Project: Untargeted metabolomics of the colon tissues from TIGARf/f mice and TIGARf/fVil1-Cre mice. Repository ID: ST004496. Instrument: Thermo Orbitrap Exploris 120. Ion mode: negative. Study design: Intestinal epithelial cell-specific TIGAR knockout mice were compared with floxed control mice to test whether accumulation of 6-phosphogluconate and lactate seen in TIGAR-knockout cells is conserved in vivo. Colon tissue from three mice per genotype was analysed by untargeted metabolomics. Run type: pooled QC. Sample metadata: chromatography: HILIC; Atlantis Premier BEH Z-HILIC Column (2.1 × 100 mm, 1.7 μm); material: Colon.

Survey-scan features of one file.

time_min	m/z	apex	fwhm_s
3.82	141.0206	3.6e4	8
3.82	80.0016	2.4e4	3
3.82	284.0324	2.4e4	3
3.82	122.0248	2.4e4	10
3.82	276.9429	2.3e4	11
3.83	116.9286	4.7e5	6
3.83	119.9470	3.1e5	4
3.83	121.9441	1.1e5	45
3.83	200.9726	2.4e4	13
3.83	179.0561	4.2e5	2
3.83	141.0133	4.0e4	5
3.83	311.1687	2.4e4	8
3.84	814.9822	5.2e4	3
3.84	364.9604	2.8e4	8
3.84	593.9420	3.3e4	29
3.84	568.9735	2.8e4	13
3.84	187.0098	2.5e4	2
3.85	134.8947	2.7e5	4
3.85	128.0354	5.2e5	3
3.85	126.9051	3.1e5	4
3.85	130.0874	1.8e5	7
3.85	210.1500	2.6e4	12
3.85	614.0138	2.4e4	9
3.85	482.9887	2.3e4	2
3.86	141.0134	4.4e4	4
3.86	283.9532	3.6e4	9
3.86	134.8947	2.5e5	1
3.86	90.0278	1.5e5	40
3.86	201.0192	2.8e4	7
3.86	733.9819	2.4e4	5
3.86	709.0181	2.7e4	6
3.86	89.0262	2.5e4	4
3.86	628.9293	2.3e4	6
3.87	254.2207	2.3e4	2
3.87	131.0714	2.3e4	14
3.87	184.0102	1.5e5	4
3.87	93.0094	3.6e4	4
3.87	830.9560	3.2e4	2
3.88	552.0357	2.6e4	13
3.88	127.8974	2.4e4	6
3.89	504.9934	3.3e4	15
3.89	669.9195	3.2e4	10
3.89	821.0028	3.1e4	3
3.89	135.0313	8.0e4	4
3.89	298.1296	2.7e4	6
3.90	120.0316	1.9e5	8
3.91	119.9470	3.1e5	5
3.91	111.0200	1.9e5	22
3.91	130.0874	1.8e5	7
3.91	422.9898	6.5e4	16
3.91	817.9565	2.7e4	9
3.91	272.4715	3.2e4	11
3.91	331.2642	2.3e4	2
3.91	126.9051	3.0e5	3
3.91	116.0717	1.5e5	2
3.91	135.0313	6.9e4	2
3.91	340.9866	4.0e4	16
3.91	650.9246	2.4e4	4
3.92	405.9743	2.8e4	8
3.93	194.9059	2.9e5	8
3.93	184.0102	1.2e5	3
3.93	651.9817	2.6e4	7
3.93	675.9447	3.4e4	12
3.93	608.9910	3.3e4	11
3.94	116.9286	5.1e5	6
3.94	179.0561	4.2e5	6
3.94	524.9954	3.4e4	24
3.94	468.9457	2.7e4	15
3.94	695.0106	2.4e4	15
3.94	836.9758	2.3e4	15
3.94	751.9234	4.2e4	14
3.94	344.0378	2.4e4	6
3.95	194.9058	3.0e5	1
3.95	114.0561	1.9e5	15
3.95	116.0717	1.7e5	11
3.95	637.9765	2.6e4	13
3.95	360.9890	2.5e4	4
3.95	666.9506	2.3e4	5
3.95	128.0354	5.0e5	2
3.95	633.0354	8.6e4	12
3.95	729.9411	3.0e4	10
3.95	187.0099	2.5e4	19
3.96	179.0561	4.2e5	1
3.96	849.9004	2.7e4	5
3.96	125.0432	2.4e4	14
3.96	93.0094	2.4e4	2
3.96	381.0086	2.3e4	10
3.96	119.9470	3.0e5	2
3.96	730.9285	4.4e4	3
3.96	566.9230	3.4e4	15
3.97	194.9059	3.3e5	4
3.97	425.9643	3.4e4	3
3.97	531.0352	2.9e4	4
3.97	193.0870	2.6e4	8
3.97	95.0251	2.3e4	3
3.97	74.0248	3.1e5	7
3.97	714.9554	3.2e4	14
3.97	345.0341	2.5e4	19
3.97	635.9265	2.3e4	9
3.98	126.9051	2.8e5	3
3.98	472.0036	6.2e4	15
3.98	774.9638	3.7e4	12
3.98	87.0452	2.8e4	7
3.98	451.0108	2.4e4	3
3.98	735.9538	2.4e4	13
3.98	131.0714	2.3e4	5
3.98	119.9470	2.9e5	1
3.98	470.9957	2.7e4	19
3.98	484.9770	2.6e4	11
3.98	176.8953	2.4e4	9
3.98	748.9530	2.3e4	4
3.99	799.0083	6.7e4	12
3.99	444.9844	5.0e4	15
3.99	653.9506	3.2e4	5
3.99	696.9890	3.0e4	8
3.99	201.0193	2.8e4	2
3.99	179.0561	4.1e5	10
3.99	167.0211	9.9e4	2
3.99	647.9377	7.4e4	9
3.99	628.9294	3.4e4	4
3.99	708.9344	3.2e4	9
3.99	777.0135	2.5e4	9
4.00	119.9470	3.0e5	3
4.00	126.9050	2.7e5	1
4.00	504.9829	3.3e4	4
4.00	529.9616	2.4e4	3
4.00	487.9773	2.3e4	6
4.00	610.9575	5.1e4	7
4.00	896.9850	3.2e4	5
4.00	833.9266	3.1e4	21
4.00	511.9387	2.3e4	7
4.00	400.9980	6.6e4	12
4.00	347.9896	3.1e4	4
4.00	628.9825	2.5e4	5
4.00	155.9469	2.4e4	3
4.01	738.9996	4.5e4	13
4.01	429.9928	2.5e4	14
4.01	554.0069	5.9e4	8
4.01	528.9545	3.1e4	15
4.01	612.0431	2.7e4	14
4.01	344.9576	2.4e4	2
4.02	271.4728	1.6e5	53
4.02	790.9378	3.4e4	12
4.02	669.9190	2.8e4	4
4.02	532.9828	2.6e4	11
4.02	729.9408	2.4e4	2
4.02	184.0102	1.2e5	6
4.02	717.0050	8.2e4	12
4.02	284.0325	3.2e4	5
4.02	719.9794	2.6e4	9
4.03	269.2487	2.6e4	30
4.03	120.0316	1.8e5	2
4.03	135.0313	8.4e4	3
4.03	145.0143	7.0e4	3
4.03	146.9621	2.5e4	2
4.03	138.0197	2.3e4	7
4.04	224.8035	4.0e4	4
4.04	254.2207	2.3e4	2
4.04	194.9059	4.2e5	6
4.04	699.9955	3.7e4	3
4.04	151.0262	2.9e4	4
4.05	512.0280	8.1e4	3
4.05	288.0136	7.8e4	2
4.05	534.0225	7.1e4	2
4.05	594.0314	4.6e4	2
4.05	210.9808	4.5e4	2
4.05	616.0257	4.3e4	3
4.05	345.9716	3.6e4	1
4.05	224.9590	3.5e4	2
4.05	183.9630	3.2e4	2
4.05	136.8631	2.7e4	3
4.05	410.0087	2.4e4	2
4.05	528.0028	2.3e4	1
4.05	128.0354	4.9e5	14
4.05	134.8947	3.4e5	22
4.05	78.9590	1.5e5	63
4.05	126.0032	1.4e5	2
4.05	370.0161	1.1e5	2
4.05	79.9573	8.9e4	3
4.05	266.0191	6.1e4	2
4.05	430.0249	4.3e4	2
4.05	721.9900	3.2e4	3
4.05	639.9871	3.1e4	2
4.05	781.9987	3.0e4	2
4.05	125.0068	2.7e4	2
4.05	304.9791	2.6e4	5
4.05	427.9749	2.6e4	2
4.05	291.0908	2.5e4	9
4.05	492.0122	2.5e4	1
4.05	206.0104	3.6e5	3
4.05	271.0040	1.8e5	2
4.05	181.9660	1.2e5	2
4.05	452.0194	1.0e5	2
4.05	125.0108	7.4e4	2
4.05	348.0215	5.2e4	2
4.05	454.9939	3.8e4	2
4.05	161.9136	3.5e4	8
4.05	143.9157	3.3e4	5
4.05	599.0160	3.0e4	1
4.05	201.0194	2.6e4	6
4.05	517.0132	2.3e4	1
4.06	85.0043	3.5e5	14
4.06	130.0874	1.9e5	4
4.06	536.9975	3.9e4	2
4.06	557.9841	3.3e4	3
4.06	515.0026	2.3e4	2
4.06	134.0473	5.2e5	3
4.06	171.1027	2.5e4	8
4.06	180.0666	2.4e4	9
4.06	126.0117	2.3e4	2
4.06	179.9349	2.3e4	11
4.06	130.9923	2.3e4	1
4.07	215.0398	5.6e4	2
4.07	277.0589	3.2e4	2
4.07	212.0653	9.7e4	2
4.07	124.0404	3.0e4	18
4.08	130.0622	8.7e4	2
4.08	376.0710	3.1e4	3
4.08	458.0742	3.1e4	3
4.08	166.0180	3.1e4	5
4.08	540.0773	2.7e4	1
4.08	170.0435	3.5e4	3
4.08	87.0452	2.7e4	8
4.08	518.0828	2.5e4	1
4.09	74.0248	3.1e5	10
4.09	119.9470	2.5e5	1
4.09	111.0200	1.7e5	31
4.09	158.9391	1.0e5	57
4.09	201.9501	2.3e4	5
4.09	132.9002	2.7e4	9
4.10	127.0150	2.6e4	5
4.10	175.0248	2.5e4	7
4.10	116.9725	2.5e5	3
4.10	130.0874	2.0e5	6
4.10	178.9838	2.3e4	4
4.11	790.9375	3.1e4	2
4.11	362.9811	9.3e4	30
4.11	360.9890	2.3e4	3
4.12	146.9621	2.9e4	4
4.12	164.0214	2.3e4	11
4.12	119.9470	2.9e5	4
4.12	417.3218	2.6e4	4
4.12	405.9742	2.3e4	4
4.12	185.0110	2.2e4	6
4.13	603.9740	6.5e4	48
4.13	708.9345	3.1e4	10
4.13	628.9823	2.3e4	10
4.13	116.9725	2.6e5	4
4.14	194.9059	3.8e5	2
4.14	135.0313	7.0e4	6
4.14	121.0156	2.9e4	15
4.14	733.9820	2.7e4	13
4.14	179.0561	4.0e5	1
4.14	751.9232	4.0e4	11
4.15	663.9118	2.3e4	5
4.15	626.9320	2.6e4	6
4.15	735.9535	2.5e4	6
4.15	127.0149	2.4e4	4
4.16	139.9846	3.7e4	4
4.17	179.0561	4.0e5	2
4.17	402.9738	2.4e4	6
4.17	260.9813	2.3e4	5
4.17	125.0432	2.9e4	6
4.17	511.9387	2.5e4	7
4.18	119.9470	2.8e5	3
4.18	729.9412	3.7e4	14
4.18	463.9863	1.2e5	62
4.18	565.9347	7.2e4	47
4.18	364.9783	3.3e4	28
4.18	93.0094	2.4e4	7
4.19	144.0666	3.1e4	22
4.19	442.9920	2.3e4	6
4.19	194.9059	4.0e5	4
4.19	135.8948	4.5e4	14
4.19	719.9796	3.2e4	9
4.19	451.0106	2.4e4	8
4.19	179.0561	4.1e5	2
4.19	135.0312	6.6e4	2
4.19	566.9231	3.1e4	3
4.19	531.0045	2.4e4	5
4.20	185.0110	2.6e4	5
4.20	449.0315	6.0e4	17
4.20	250.1449	2.7e4	33
4.20	297.2435	2.6e4	15
4.20	171.1027	2.5e4	8
4.20	127.8974	2.3e4	9
4.20	175.0248	2.3e4	10
4.21	126.9051	2.9e5	1
4.21	543.9526	7.0e4	25
4.22	121.0156	2.7e4	4
4.22	565.9472	6.2e4	8
4.22	269.2487	2.8e4	4
4.22	87.0452	2.5e4	19
4.22	646.9951	2.4e4	2
4.23	179.0561	4.2e5	6
4.23	135.0313	5.9e4	3
4.23	201.0192	3.1e4	2
4.23	730.9289	2.9e4	9
4.23	95.0251	2.6e4	19
4.23	126.9051	3.1e5	3
4.23	735.9533	2.5e4	10
4.24	194.9059	3.9e5	5
4.24	590.9677	7.7e4	6
4.24	284.0324	3.0e4	6
4.24	651.9002	2.8e4	3
4.24	108.0125	2.7e4	2
4.24	815.9846	2.3e4	10
4.24	263.0125	9.0e4	91
4.24	732.9794	6.9e4	10
4.24	567.0062	5.7e4	30
4.25	778.9918	3.4e4	5
4.25	606.9136	2.5e4	2
4.25	882.0137	2.4e4	6
4.25	110.0248	2.2e4	14
4.25	492.9902	1.4e5	7
4.25	427.0183	1.0e5	14
4.25	632.9519	7.6e4	3
4.25	714.9553	4.6e4	5
4.25	741.9740	4.0e4	6
4.25	224.0234	3.7e4	6
4.25	524.9954	3.2e4	9
4.25	903.0055	2.8e4	3
4.25	712.9628	2.7e4	9
4.25	193.0870	2.3e4	10
4.26	387.0257	5.1e5	25
4.26	551.0323	2.4e5	5
4.26	738.9997	1.3e5	4
4.26	799.0082	9.6e4	17
4.26	591.0249	5.5e4	3
4.26	127.0013	5.0e4	4
4.26	470.0323	4.6e4	3
4.26	526.9878	4.6e4	13
4.26	696.9888	4.1e4	6
4.26	276.9430	3.2e4	5
4.26	411.9904	2.5e4	8
4.26	161.0217	2.4e4	15
4.26	574.9935	1.9e5	6
4.26	635.0021	1.2e5	48
4.26	509.0216	1.1e5	8
4.26	143.0212	7.4e4	7
4.26	174.0020	2.7e4	3
4.27	656.9966	2.0e5	4
4.27	633.0353	1.5e5	5
4.27	171.0275	4.8e4	4
4.27	84.0284	3.7e4	4
4.27	680.9574	3.0e4	9
4.27	124.0404	2.8e4	9
4.27	118.9270	2.8e4	5
4.27	320.9971	2.3e4	9
4.27	256.9611	2.2e4	3
4.27	126.9051	3.3e5	2
4.27	469.0290	3.2e5	8
4.27	116.9725	2.5e5	29
4.27	119.9470	2.4e5	1
4.27	114.0561	1.9e5	36
4.27	410.9869	1.9e5	90
4.27	672.9707	9.4e4	12
4.27	388.0289	6.6e4	4
4.27	821.0026	6.4e4	4
4.27	881.0112	5.7e4	5
4.27	444.9845	4.7e4	15
4.27	608.9911	3.5e4	6
4.27	693.0437	3.0e4	9
4.27	836.9758	3.0e4	6
4.27	648.9257	2.9e4	19
4.27	762.9608	2.9e4	3
4.27	101.9809	2.8e4	6
4.27	181.0094	2.3e4	3
4.28	223.0200	4.8e5	29
4.28	128.0354	4.7e5	4
4.28	74.0248	2.9e5	2
4.28	142.0203	2.9e5	97
4.28	345.0150	1.5e5	32
4.28	552.9990	9.6e4	46
4.28	636.0068	7.1e4	6
4.28	614.9860	6.8e4	5
4.28	649.0093	5.2e4	6
4.28	715.0384	4.8e4	4
4.28	796.9587	2.8e4	9
4.28	604.9556	2.5e4	3
4.28	134.8947	2.3e5	3
4.28	611.0408	9.1e4	34
4.28	135.0313	7.7e4	3
4.28	659.9710	5.5e4	6
4.28	93.0094	3.5e4	1
4.28	635.9263	3.1e4	2
4.28	800.0106	3.0e4	10
4.28	688.9440	3.0e4	16
4.28	963.0135	2.8e4	14
4.28	124.0016	2.5e4	7
4.28	757.9474	2.5e4	3
4.28	200.9726	2.2e4	3
4.28	99.0064	7.1e4	5
4.28	692.9606	4.8e4	22
4.28	155.9470	2.4e4	3
4.29	586.9857	3.2e4	5
4.29	236.1054	2.5e4	21
4.29	151.0262	2.4e4	9
4.29	402.9739	2.3e4	8
4.29	696.9318	2.3e4	9
